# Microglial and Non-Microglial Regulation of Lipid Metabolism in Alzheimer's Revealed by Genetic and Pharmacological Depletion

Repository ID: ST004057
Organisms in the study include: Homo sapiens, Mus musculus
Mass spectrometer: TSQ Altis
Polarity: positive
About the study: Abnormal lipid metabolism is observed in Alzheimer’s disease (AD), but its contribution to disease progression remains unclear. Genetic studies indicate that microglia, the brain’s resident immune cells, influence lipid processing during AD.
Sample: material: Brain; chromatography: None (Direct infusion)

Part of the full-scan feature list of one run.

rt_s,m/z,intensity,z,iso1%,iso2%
365,833.8,8.4e5,-,-,-
365,944.0,4.4e5,-,-,-
366,638.9,6.2e5,-,-,-
367,692.7,4.6e5,-,-,-
367,747.0,4.5e5,-,-,-
367,606.8,4.2e5,-,-,-
368,697.4,9.8e5,-,-,-
368,600.4,6.6e5,-,-,-
368,750.2,4.2e5,-,-,-
368,605.1,3.8e5,-,-,-
368,864.3,4.1e5,-,-,-
368,707.4,4.0e5,-,-,-
369,771.6,5.1e5,-,-,-
369,726.4,4.5e5,-,-,-
369,786.0,4.4e5,-,-,-
369,950.6,4.0e5,1,69,-
370,888.4,6.3e5,-,-,-
370,684.2,4.3e5,-,-,-
371,824.5,1.1e6,-,-,-
371,698.5,7.4e5,-,-,-
371,777.6,5.6e5,-,-,-
371,631.5,5.0e5,-,-,-
372,776.7,5.1e5,-,-,-
372,886.5,5.1e5,-,-,-
372,989.7,5.0e5,-,-,-
372,672.0,4.3e5,-,-,-
373,723.5,1.3e6,-,-,-
373,623.2,4.4e5,-,-,-
374,731.4,4.2e5,-,-,-
374,637.6,4.1e5,-,-,-
374,729.5,4.0e5,-,-,-
376,939.3,5.0e5,-,-,-
376,809.7,4.5e5,-,-,-
376,629.0,4.1e5,-,-,-
377,832.5,1.4e6,-,-,-
377,714.9,4.7e5,1,68,-
378,902.6,4.3e5,-,-,-
378,645.0,4.1e5,-,-,-
379,604.4,5.6e5,-,-,-
379,603.3,5.5e5,-,-,-
